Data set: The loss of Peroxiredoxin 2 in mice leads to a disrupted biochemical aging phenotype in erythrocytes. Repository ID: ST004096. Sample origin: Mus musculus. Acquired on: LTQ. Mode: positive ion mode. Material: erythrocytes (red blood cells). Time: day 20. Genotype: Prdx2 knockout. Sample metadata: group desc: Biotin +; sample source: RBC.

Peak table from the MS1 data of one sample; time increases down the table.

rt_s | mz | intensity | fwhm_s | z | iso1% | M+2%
267 | 414.3 | 1.0e4 | 6 | - | - | -
268 | 426.1 | 6.5e4 | 4 | - | - | -
268 | 431.3 | 3.5e4 | 4 | - | - | -
268 | 383.3 | 2.2e4 | 15 | - | - | -
268 | 154.2 | 1.5e4 | 9 | - | - | -
268 | 342.2 | 1.1e4 | 2 | - | - | -
268 | 416.2 | 1.3e4 | 6 | - | - | -
268 | 428.1 | 1.0e4 | 6 | - | - | -
268 | 349.2 | 1.0e4 | 4 | - | - | -
269 | 347.2 | 3.6e4 | 3 | - | - | -
269 | 348.1 | 1.8e4 | 3 | - | - | -
269 | 352.2 | 1.4e4 | 4 | - | - | -
269 | 804.9 | 1.1e4 | 7 | - | - | -
269 | 292.1 | 1.4e4 | 7 | - | - | -
269 | 220.0 | 5.3e4 | 3 | - | - | -
269 | 427.2 | 2.0e4 | 8 | - | - | -
269 | 408.3 | 1.8e4 | 11 | - | - | -
269 | 332.1 | 9.6e3 | 5 | - | - | -
270 | 104.2 | 6.9e4 | 2 | - | - | -
270 | 229.1 | 5.9e4 | 3 | - | - | -
270 | 103.2 | 5.0e4 | 111 | - | - | -
270 | 192.0 | 3.9e4 | 5 | - | - | -
270 | 387.2 | 3.6e4 | 4 | - | - | -
270 | 315.2 | 3.2e4 | 4 | - | - | -
270 | 495.4 | 2.1e4 | 3 | 1 | 52 | -
270 | 491.1 | 2.1e4 | 2 | - | - | -
270 | 289.1 | 1.9e4 | 2 | - | - | -
270 | 825.3 | 1.8e4 | 3 | - | - | -
270 | 622.2 | 1.8e4 | 3 | - | - | -
270 | 357.3 | 1.3e4 | 2 | - | - | -
270 | 806.6 | 1.2e4 | 3 | - | - | -
270 | 540.2 | 1.1e4 | 2 | - | - | -
270 | 826.3 | 4.7e4 | 3 | 1 | 44 | -
270 | 811.1 | 4.4e4 | 4 | - | - | -
270 | 453.9 | 3.1e4 | 13 | - | - | -
270 | 359.3 | 2.8e4 | 4 | - | - | -
270 | 433.3 | 2.2e4 | 2 | 1 | 43 | -
270 | 447.3 | 1.8e4 | 2 | - | - | -
270 | 404.2 | 1.7e4 | 2 | - | - | -
270 | 405.2 | 1.5e4 | 3 | - | - | -
270 | 375.3 | 1.5e4 | 4 | - | - | -
270 | 445.1 | 1.5e4 | 2 | - | - | -
270 | 432.3 | 1.4e4 | 3 | - | - | -
270 | 824.4 | 1.4e4 | 3 | - | - | -
270 | 525.1 | 1.3e4 | 2 | - | - | -
270 | 275.2 | 1.2e4 | 5 | - | - | -
270 | 507.3 | 1.2e4 | 3 | - | - | -
270 | 524.0 | 1.1e4 | 3 | - | - | -
271 | 409.3 | 2.5e4 | 15 | - | - | -
271 | 503.4 | 1.2e4 | 2 | - | - | -
271 | 504.1 | 2.7e4 | 2 | 1 | 36 | -
271 | 356.2 | 1.2e4 | 4 | - | - | -
272 | 475.2 | 6.7e4 | 3 | 1 | 33 | -
272 | 453.1 | 2.5e4 | 3 | - | - | -
272 | 810.2 | 1.9e4 | 5 | - | - | -
272 | 371.3 | 1.0e4 | 5 | - | - | -
272 | 249.1 | 1.8e4 | 7 | - | - | -
272 | 519.2 | 1.5e4 | 2 | 1 | 40 | -
272 | 381.3 | 1.0e4 | 7 | - | - | -
272 | 394.4 | 7.3e4 | 3 | - | - | -
272 | 270.1 | 3.6e4 | 3 | - | - | -
272 | 115.1 | 2.5e4 | 35 | - | - | -
272 | 290.1 | 2.3e4 | 5 | - | - | -
272 | 291.2 | 2.2e4 | 2 | - | - | -
273 | 236.0 | 4.2e4 | 3 | - | - | -
273 | 237.1 | 1.8e4 | 11 | - | - | -
273 | 526.0 | 1.1e4 | 3 | - | - | -
273 | 539.7 | 1.5e4 | 2 | - | - | -
273 | 341.3 | 1.4e4 | 4 | - | - | -
273 | 528.2 | 1.4e4 | 3 | 1 | 45 | -
273 | 439.1 | 9.7e3 | 8 | - | - | -
273 | 543.1 | 9.7e3 | 3 | - | - | -
274 | 233.2 | 4.2e4 | 4 | - | - | -
274 | 540.4 | 1.2e4 | 2 | - | - | -
274 | 374.9 | 1.0e4 | 4 | - | - | -
274 | 376.2 | 1.3e4 | 6 | - | - | -
274 | 551.0 | 1.2e4 | 2 | - | - | -
274 | 563.3 | 1.1e4 | 4 | - | - | -
274 | 552.0 | 1.1e4 | 3 | - | - | -
275 | 210.1 | 6.5e4 | 3 | - | - | -
275 | 208.1 | 5.5e4 | 7 | - | - | -
275 | 232.1 | 4.3e4 | 4 | - | - | -
275 | 384.3 | 1.4e4 | 4 | - | - | -
275 | 411.0 | 5.7e4 | 13 | - | - | -
275 | 433.5 | 1.8e4 | 2 | - | - | -
275 | 619.0 | 1.7e4 | 3 | - | - | -
275 | 562.3 | 1.5e4 | 3 | - | - | -
275 | 427.4 | 1.2e4 | 5 | - | - | -
275 | 452.5 | 1.1e4 | 7 | - | - | -
275 | 694.0 | 9.9e3 | 5 | - | - | -
275 | 548.1 | 9.4e3 | 4 | - | - | -
275 | 490.0 | 4.2e4 | 2 | 1 | 27 | -
275 | 573.1 | 2.0e4 | 2 | 1 | 54 | -
275 | 375.2 | 1.6e4 | 6 | - | - | -
275 | 311.1 | 1.5e4 | 13 | - | - | -
275 | 363.1 | 1.0e4 | 8 | - | - | -
276 | 373.1 | 4.2e4 | 2 | - | - | -
276 | 374.2 | 2.1e4 | 2 | - | - | -
276 | 328.2 | 2.0e4 | 2 | - | - | -
276 | 576.1 | 1.9e4 | 2 | - | - | -
276 | 495.2 | 1.2e4 | 2 | - | - | -
276 | 466.3 | 1.2e4 | 2 | - | - | -
276 | 457.0 | 1.2e4 | 3 | - | - | -
276 | 468.0 | 1.2e4 | 2 | - | - | -
276 | 388.2 | 6.9e4 | 2 | - | - | -
276 | 285.2 | 3.8e4 | 2 | - | - | -
276 | 372.2 | 3.3e4 | 2 | - | - | -
276 | 286.2 | 2.4e4 | 6 | - | - | -
276 | 306.1 | 2.4e4 | 3 | - | - | -
276 | 584.0 | 2.3e4 | 2 | 1 | 24 | -
276 | 465.3 | 1.9e4 | 3 | - | - | -
276 | 327.2 | 1.8e4 | 13 | - | - | -
276 | 370.3 | 1.0e4 | 2 | - | - | -
277 | 316.2 | 7.9e4 | 3 | 1 | 36 | -
277 | 284.2 | 7.0e4 | 2 | - | - | -
277 | 536.2 | 1.6e4 | 2 | - | - | -
277 | 571.2 | 1.1e4 | 3 | - | - | -
277 | 406.2 | 1.0e4 | 16 | - | - | -
277 | 805.7 | 1.0e4 | 7 | - | - | -
277 | 586.4 | 9.5e3 | 4 | 1 | 54 | -
277 | 595.2 | 1.9e4 | 1 | 1 | 52 | -
277 | 312.2 | 1.9e4 | 4 | - | - | -
277 | 329.2 | 5.1e4 | 4 | - | - | -
277 | 645.9 | 4.9e4 | 1 | - | - | -
277 | 270.2 | 4.8e4 | 2 | - | - | -
277 | 338.2 | 3.8e4 | 3 | - | - | -
277 | 413.1 | 2.5e4 | 6 | - | - | -
277 | 649.9 | 2.5e4 | 2 | 1 | 36 | -
277 | 649.1 | 2.1e4 | 2 | - | - | -
277 | 729.9 | 1.5e4 | 2 | - | - | -
277 | 358.3 | 1.4e4 | 7 | - | - | -
277 | 423.0 | 1.3e4 | 4 | - | - | -
277 | 428.1 | 1.2e4 | 6 | - | - | -
277 | 379.5 | 1.1e4 | 7 | - | - | -
278 | 335.2 | 3.5e4 | 2 | - | - | -
278 | 410.0 | 2.8e4 | 2 | - | - | -
278 | 300.2 | 2.4e4 | 5 | - | - | -
278 | 399.3 | 2.4e4 | 3 | - | - | -
278 | 346.2 | 2.3e4 | 3 | - | - | -
278 | 322.2 | 2.3e4 | 3 | - | - | -
278 | 407.5 | 2.1e4 | 10 | - | - | -
278 | 345.1 | 2.1e4 | 3 | - | - | -
278 | 606.1 | 2.0e4 | 3 | 1 | 56 | -
278 | 414.1 | 1.8e4 | 2 | - | - | -
278 | 642.6 | 1.8e4 | 2 | - | - | -
278 | 398.2 | 1.8e4 | 2 | - | - | -
278 | 318.0 | 1.6e4 | 12 | - | - | -
278 | 403.3 | 1.5e4 | 5 | - | - | -
278 | 415.3 | 1.2e4 | 3 | - | - | -
278 | 422.1 | 1.2e4 | 4 | - | - | -
278 | 424.0 | 9.6e3 | 3 | - | - | -
278 | 313.2 | 7.2e4 | 2 | - | - | -
278 | 411.8 | 5.2e4 | 14 | - | - | -
278 | 359.2 | 5.1e4 | 2 | 1 | 30 | 21
278 | 267.3 | 3.7e4 | 2 | - | - | -
278 | 420.2 | 2.2e4 | 3 | - | - | -
278 | 618.3 | 1.9e4 | 2 | - | - | -
278 | 433.3 | 1.9e4 | 3 | - | - | -
278 | 425.2 | 1.7e4 | 2 | - | - | -
278 | 453.4 | 1.6e4 | 3 | - | - | -
278 | 807.5 | 1.5e4 | 2 | - | - | -
278 | 599.4 | 1.4e4 | 2 | - | - | -
278 | 429.3 | 1.4e4 | 2 | - | - | -
278 | 620.6 | 1.3e4 | 2 | - | - | -
278 | 566.1 | 1.2e4 | 3 | - | - | -
278 | 622.2 | 1.1e4 | 5 | - | - | -
278 | 609.5 | 1.1e4 | 3 | - | - | -
278 | 421.2 | 1.1e4 | 5 | - | - | -
278 | 609.0 | 1.0e4 | 3 | 1 | 47 | -
278 | 432.3 | 1.0e4 | 2 | - | - | -
279 | 261.1 | 3.3e4 | 3 | - | - | -
279 | 445.2 | 2.9e4 | 2 | 1 | 35 | -
279 | 404.1 | 1.9e4 | 3 | - | - | -
279 | 353.2 | 1.2e4 | 7 | - | - | -
279 | 628.2 | 2.1e4 | 2 | 1 | 54 | -
279 | 623.8 | 1.8e4 | 2 | 1 | 65 | -
279 | 352.2 | 1.5e4 | 7 | - | - | -
279 | 630.5 | 1.3e4 | 4 | - | - | -
279 | 435.3 | 1.0e4 | 2 | - | - | -
279 | 639.0 | 3.2e4 | 2 | 1 | 34 | -
279 | 406.7 | 1.3e4 | 3 | - | - | -
279 | 357.2 | 1.3e4 | 3 | - | - | -
280 | 810.1 | 2.5e4 | 4 | - | - | -
280 | 651.3 | 2.0e4 | 4 | - | - | -
280 | 484.2 | 1.5e4 | 3 | - | - | -
280 | 416.2 | 1.1e4 | 2 | - | - | -
280 | 526.1 | 1.4e4 | 2 | - | - | -
280 | 647.4 | 1.3e4 | 6 | - | - | -
280 | 836.1 | 1.2e4 | 2 | - | - | -
280 | 648.3 | 1.2e4 | 3 | - | - | -
280 | 365.2 | 1.1e4 | 13 | - | - | -
280 | 516.9 | 9.7e3 | 2 | - | - | -
281 | 207.0 | 4.8e4 | 57 | - | - | -
281 | 240.0 | 4.0e4 | 3 | - | - | -
281 | 533.4 | 2.1e4 | 1 | - | - | -
281 | 523.0 | 1.8e4 | 3 | - | - | -
281 | 529.1 | 1.7e4 | 4 | - | - | -
281 | 444.2 | 1.1e4 | 2 | - | - | -
281 | 527.3 | 1.0e4 | 3 | - | - | -
281 | 245.1 | 5.2e4 | 3 | - | - | -
281 | 281.9 | 5.0e4 | 2 | - | - | -
281 | 241.1 | 5.0e4 | 2 | - | - | -
281 | 672.3 | 3.1e4 | 2 | 1 | 33 | -
281 | 663.6 | 1.8e4 | 2 | - | - | -
281 | 369.4 | 1.6e4 | 15 | - | - | -
281 | 532.3 | 1.4e4 | 3 | - | - | -
281 | 667.7 | 1.3e4 | 2 | - | - | -
282 | 541.3 | 3.4e4 | 2 | 1 | 52 | -
282 | 410.3 | 3.4e4 | 4 | - | - | -
282 | 317.2 | 2.6e4 | 3 | - | - | -
282 | 283.1 | 1.9e4 | 22 | - | - | -
282 | 659.1 | 1.3e4 | 2 | - | - | -
282 | 319.1 | 1.1e4 | 6 | - | - | -
282 | 535.3 | 1.1e4 | 3 | - | - | -
282 | 177.0 | 5.1e4 | 91 | - | - | -
282 | 222.3 | 3.8e4 | 3 | - | - | -
282 | 551.4 | 2.1e4 | 2 | - | - | -
282 | 405.2 | 2.0e4 | 3 | - | - | -
282 | 404.1 | 1.8e4 | 2 | - | - | -
282 | 552.3 | 1.7e4 | 3 | - | - | -
282 | 275.2 | 1.5e4 | 6 | - | - | -
282 | 806.7 | 1.3e4 | 4 | - | - | -
282 | 678.7 | 1.2e4 | 3 | - | - | -
282 | 435.2 | 1.1e4 | 1 | - | - | -
282 | 554.1 | 1.0e4 | 5 | - | - | -
282 | 436.1 | 9.7e3 | 6 | - | - | -
282 | 694.1 | 2.7e4 | 2 | - | - | -
282 | 560.7 | 2.1e4 | 2 | - | - | -
282 | 690.5 | 2.0e4 | 2 | - | - | -
282 | 696.5 | 1.8e4 | 3 | - | - | -
282 | 555.9 | 1.7e4 | 3 | - | - | -
283 | 567.6 | 5.1e4 | 2 | - | - | -
283 | 548.2 | 3.7e4 | 4 | - | - | -
283 | 569.1 | 3.5e4 | 3 | - | - | -
283 | 569.9 | 2.5e4 | 2 | - | - | -
283 | 343.3 | 2.0e4 | 4 | - | - | -
283 | 416.7 | 1.7e4 | 3 | - | - | -
283 | 692.0 | 1.4e4 | 3 | - | - | -
283 | 461.2 | 1.4e4 | 2 | - | - | -
283 | 706.3 | 1.3e4 | 3 | - | - | -
283 | 689.6 | 1.2e4 | 2 | - | - | -
283 | 557.4 | 1.1e4 | 2 | - | - | -
283 | 364.2 | 9.6e3 | 11 | - | - | -
283 | 577.4 | 5.3e4 | 3 | - | - | -
283 | 716.1 | 4.4e4 | 2 | - | - | -
283 | 578.3 | 4.0e4 | 2 | - | - | -
283 | 568.5 | 3.7e4 | 2 | - | - | -
283 | 573.1 | 2.5e4 | 2 | - | - | -
283 | 712.4 | 2.0e4 | 1 | - | - | -
283 | 342.3 | 1.7e4 | 4 | - | - | -
283 | 668.2 | 1.3e4 | 2 | - | - | -
283 | 340.2 | 1.1e4 | 5 | - | - | -
283 | 711.6 | 1.0e4 | 2 | - | - | -
283 | 386.3 | 9.7e3 | 10 | - | - | -
284 | 440.1 | 6.8e4 | 2 | 1 | 38 | 8
284 | 586.7 | 6.6e4 | 2 | - | - | -
284 | 445.3 | 5.4e4 | 2 | 1 | 27 | 14
284 | 728.3 | 2.7e4 | 4 | - | - | -
284 | 571.9 | 2.5e4 | 1 | - | - | -
284 | 412.6 | 1.9e4 | 3 | - | - | -
284 | 722.6 | 1.6e4 | 2 | - | - | -
284 | 263.1 | 1.5e4 | 11 | - | - | -
284 | 375.5 | 1.2e4 | 2 | - | - | -
284 | 305.2 | 1.1e4 | 10 | - | - | -
284 | 341.3 | 9.5e3 | 9 | - | - | -
284 | 590.6 | 4.3e4 | 2 | - | - | -
284 | 583.8 | 2.8e4 | 2 | - | - | -
284 | 587.4 | 2.8e4 | 2 | - | - | -
284 | 597.0 | 2.1e4 | 1 | - | - | -
284 | 729.8 | 2.0e4 | 2 | - | - | -
284 | 423.1 | 2.0e4 | 4 | - | - | -
284 | 581.0 | 1.5e4 | 3 | - | - | -
284 | 295.0 | 1.4e4 | 3 | - | - | -
284 | 344.2 | 1.3e4 | 5 | - | - | -
284 | 353.6 | 1.2e4 | 5 | - | - | -
284 | 347.2 | 1.1e4 | 9 | - | - | -
284 | 749.1 | 7.5e4 | 2 | 1 | 42 | -
284 | 738.1 | 4.8e4 | 2 | 1 | 61 | -
284 | 608.5 | 3.2e4 | 3 | - | - | -
284 | 745.0 | 3.1e4 | 2 | - | - | -
284 | 579.6 | 2.3e4 | 3 | - | - | -
284 | 467.0 | 1.6e4 | 2 | - | - | -
284 | 512.2 | 1.2e4 | 7 | - | - | -
284 | 423.4 | 1.2e4 | 7 | - | - | -
284 | 643.2 | 1.1e4 | 2 | - | - | -
285 | 489.4 | 5.3e4 | 3 | - | - | -
285 | 592.5 | 3.2e4 | 2 | - | - | -
285 | 599.1 | 2.6e4 | 2 | - | - | -
285 | 751.5 | 2.5e4 | 2 | - | - | -
285 | 505.5 | 1.6e4 | 3 | - | - | -
285 | 588.9 | 1.5e4 | 3 | - | - | -
285 | 622.4 | 8.0e4 | 2 | - | - | -
285 | 760.2 | 6.7e4 | 1 | 1 | 55 | -
285 | 762.3 | 4.1e4 | 2 | - | - | -
285 | 606.9 | 2.9e4 | 2 | - | - | -
285 | 609.2 | 2.4e4 | 2 | - | - | -
285 | 522.5 | 2.0e4 | 3 | - | - | -
285 | 513.3 | 1.9e4 | 4 | - | - | -
285 | 518.7 | 1.7e4 | 4 | - | - | -
285 | 736.2 | 1.4e4 | 2 | - | - | -
286 | 771.1 | 6.9e4 | 2 | - | - | -
286 | 784.5 | 3.4e4 | 2 | - | - | -
286 | 610.2 | 3.3e4 | 2 | - | - | -
286 | 766.6 | 2.3e4 | 1 | 1 | 59 | -
286 | 520.2 | 2.2e4 | 2 | 1 | 49 | -
286 | 754.1 | 2.2e4 | 2 | - | - | -
286 | 618.2 | 2.1e4 | 4 | - | - | -
286 | 296.1 | 2.0e4 | 4 | - | - | -
286 | 774.4 | 1.8e4 | 2 | - | - | -
286 | 374.4 | 1.2e4 | 4 | - | - | -
286 | 626.0 | 7.3e4 | 2 | - | - | -
286 | 793.3 | 6.9e4 | 2 | - | - | -
286 | 533.4 | 5.5e4 | 2 | - | - | -
286 | 795.5 | 4.2e4 | 2 | 1 | 35 | -
286 | 510.8 | 2.8e4 | 3 | - | - | -
286 | 517.7 | 2.3e4 | 2 | - | - | -
286 | 525.1 | 2.1e4 | 3 | - | - | -
286 | 790.0 | 1.8e4 | 2 | 1 | 63 | -
286 | 120.1 | 1.1e4 | 4 | - | - | -
286 | 509.9 | 9.7e3 | 2 | - | - | -
286 | 634.6 | 7.2e4 | 2 | - | - | -
286 | 195.2 | 7.1e4 | 6 | - | - | -
286 | 528.2 | 6.4e4 | 3 | - | - | -
286 | 175.0 | 6.0e4 | 89 | - | - | -
286 | 307.1 | 5.8e4 | 2 | - | - | -
286 | 627.9 | 5.6e4 | 2 | - | - | -
286 | 624.3 | 4.9e4 | 2 | - | - | -
286 | 635.7 | 4.9e4 | 2 | - | - | -
286 | 536.8 | 4.5e4 | 1 | - | - | -
286 | 539.0 | 2.6e4 | 4 | - | - | -
286 | 800.6 | 2.4e4 | 2 | - | - | -
286 | 541.5 | 2.4e4 | 2 | - | - | -
286 | 295.3 | 1.9e4 | 9 | - | - | -
286 | 776.5 | 1.7e4 | 2 | 1 | 80 | -
286 | 398.1 | 1.3e4 | 4 | - | - | -
286 | 108.1 | 1.0e4 | 5 | - | - | -
287 | 645.3 | 6.2e4 | 2 | - | - | -
287 | 810.5 | 5.9e4 | 6 | - | - | -
287 | 315.1 | 5.5e4 | 2 | - | - | -
287 | 814.8 | 4.6e4 | 2 | - | - | -
287 | 633.4 | 4.4e4 | 2 | - | - | -
287 | 806.3 | 4.4e4 | 2 | 1 | 43 | -
287 | 816.7 | 3.3e4 | 2 | - | - | -
287 | 532.3 | 3.0e4 | 2 | - | - | -
287 | 553.6 | 2.8e4 | 2 | - | - | -
287 | 808.0 | 2.1e4 | 4 | - | - | -
287 | 802.7 | 1.8e4 | 2 | - | - | -
287 | 293.2 | 1.4e4 | 7 | - | - | -
287 | 813.4 | 1.3e4 | 4 | - | - | -
287 | 530.9 | 1.3e4 | 3 | - | - | -
287 | 827.4 | 7.2e4 | 2 | 1 | 43 | -
287 | 826.1 | 6.6e4 | 2 | - | - | -
287 | 554.9 | 4.0e4 | 2 | - | - | -
287 | 817.7 | 3.4e4 | 2 | - | - | -
287 | 548.4 | 2.7e4 | 2 | - | - | -
287 | 826.6 | 2.0e4 | 2 | - | - | -
287 | 832.2 | 1.4e4 | 2 | - | - | -
288 | 668.3 | 6.2e4 | 2 | - | - | -
288 | 663.3 | 6.0e4 | 1 | - | - | -
288 | 849.9 | 4.2e4 | 3 | - | - | -
288 | 839.5 | 3.7e4 | 3 | - | - | -
288 | 824.4 | 2.1e4 | 2 | - | - | -
288 | 334.1 | 1.5e4 | 5 | - | - | -
288 | 377.2 | 1.3e4 | 4 | - | - | -
288 | 835.1 | 1.0e4 | 4 | - | - | -
288 | 554.3 | 6.8e4 | 2 | - | - | -
288 | 848.2 | 6.4e4 | 2 | - | - | -
288 | 570.2 | 4.0e4 | 2 | - | - | -
288 | 854.7 | 3.1e4 | 2 | - | - | -
288 | 266.2 | 2.9e4 | 2 | - | - | -
288 | 277.2 | 2.6e4 | 9 | - | - | -
288 | 856.0 | 2.5e4 | 3 | - | - | -
288 | 836.2 | 1.8e4 | 8 | - | - | -
288 | 320.1 | 1.4e4 | 7 | - | - | -
288 | 634.0 | 1.2e4 | 2 | - | - | -
288 | 860.4 | 7.5e4 | 1 | - | - | -
288 | 680.7 | 6.7e4 | 3 | - | - | -
288 | 272.1 | 5.1e4 | 2 | - | - | -
288 | 255.2 | 3.8e4 | 11 | - | - | -
288 | 852.1 | 2.1e4 | 2 | - | - | -
289 | 585.0 | 7.2e4 | 2 | - | - | -
289 | 703.8 | 6.6e4 | 2 | - | - | -
289 | 695.0 | 6.0e4 | 2 | - | - | -
289 | 411.0 | 4.8e4 | 4 | - | - | -
289 | 882.6 | 4.7e4 | 2 | 1 | 66 | -
289 | 877.9 | 3.6e4 | 2 | 1 | 38 | -
289 | 857.5 | 2.1e4 | 3 | - | - | -
289 | 405.0 | 1.7e4 | 3 | - | - | -
289 | 590.7 | 7.1e4 | 3 | - | - | -
289 | 915.3 | 6.1e4 | 2 | - | - | -
289 | 893.4 | 5.5e4 | 2 | - | - | -
289 | 865.9 | 3.3e4 | 2 | - | - | -
289 | 156.2 | 2.1e4 | 11 | - | - | -
289 | 403.2 | 2.1e4 | 2 | - | - | -
290 | 733.5 | 7.2e4 | 1 | - | - | -
290 | 536.9 | 5.4e4 | 2 | - | - | -
290 | 742.6 | 4.8e4 | 2 | - | - | -
290 | 525.7 | 3.5e4 | 2 | - | - | -
290 | 519.4 | 2.9e4 | 3 | - | - | -
290 | 523.2 | 2.7e4 | 2 | - | - | -
